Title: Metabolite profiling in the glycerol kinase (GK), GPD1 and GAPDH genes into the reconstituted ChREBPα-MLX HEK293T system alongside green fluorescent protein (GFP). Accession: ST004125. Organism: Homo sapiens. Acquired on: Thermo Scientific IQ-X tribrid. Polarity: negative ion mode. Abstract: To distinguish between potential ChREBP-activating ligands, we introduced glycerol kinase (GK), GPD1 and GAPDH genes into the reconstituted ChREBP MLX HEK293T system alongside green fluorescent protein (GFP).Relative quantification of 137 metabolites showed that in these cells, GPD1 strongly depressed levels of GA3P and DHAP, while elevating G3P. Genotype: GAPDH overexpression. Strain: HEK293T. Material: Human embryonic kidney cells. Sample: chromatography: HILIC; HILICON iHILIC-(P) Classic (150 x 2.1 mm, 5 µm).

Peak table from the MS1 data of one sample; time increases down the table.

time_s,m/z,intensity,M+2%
1014,121.041,7.9e4,-
1014,71.014,1.7e4,-
1015,101.024,9.3e4,-
1017,157.123,1.5e4,-
1020,96.970,2.1e5,-
1023,306.076,3.1e4,-
1023,113.055,2.2e4,-
1025,224.165,4.4e4,-
1025,93.034,3.0e4,-
1025,114.902,1.9e4,-
1025,143.035,1.5e4,-
1027,102.020,4.8e4,-
1028,101.024,8.4e4,-
1028,122.967,5.6e4,-
1028,162.960,3.3e4,-
1028,166.957,2.7e4,-
1028,188.939,2.3e4,-
1028,228.932,2.1e4,-
1028,310.877,1.6e4,-
1028,115.059,1.6e4,-
1030,212.075,2.4e4,-
1032,120.972,2.7e4,-
1035,118.051,1.1e5,-
1035,164.071,2.1e4,-
1035,94.984,1.5e4,-
1038,128.035,2.2e5,-
1038,102.019,4.7e4,-
1041,142.051,4.6e4,-
1043,98.967,6.7e4,-
1043,116.928,5.7e4,-
1046,161.045,3.3e4,-
1048,124.040,3.8e4,-
1048,115.004,1.9e4,-
1048,293.175,1.4e4,-
1053,100.040,3.2e4,-
1053,283.264,1.8e4,-
1054,176.843,4.0e4,-
1056,134.047,1.6e5,-
1056,95.980,6.6e4,-
1056,126.031,5.3e4,-
1056,93.034,2.7e4,-
1056,197.097,1.2e4,-
1061,87.009,7.3e4,-
1061,94.983,2.7e4,-
1061,208.934,1.5e4,-
1062,172.958,9.9e4,-
1062,101.024,8.8e4,-
1062,89.026,5.3e4,-
1062,96.977,4.2e4,-
1062,127.015,3.9e4,-
1062,255.233,3.8e4,-
1062,180.840,2.5e4,-
1062,309.170,1.4e4,-
1066,178.843,2.9e4,-
1066,74.994,2.0e4,-
1066,327.181,1.3e4,-
1067,236.861,3.0e4,-
1067,308.186,1.6e4,-
1069,131.035,1.6e4,-
1071,98.967,6.9e4,-
1071,89.028,2.6e4,-
1072,239.140,3.4e4,-
1072,87.045,2.1e4,-
1074,102.019,4.8e4,-
1076,166.054,5.0e4,-
1076,91.040,2.7e4,-
1077,157.062,3.4e4,-
1077,91.022,2.9e4,-
1077,170.997,2.1e4,-
1079,118.051,1.0e5,-
1079,169.098,4.6e4,-
1079,134.894,2.1e4,-
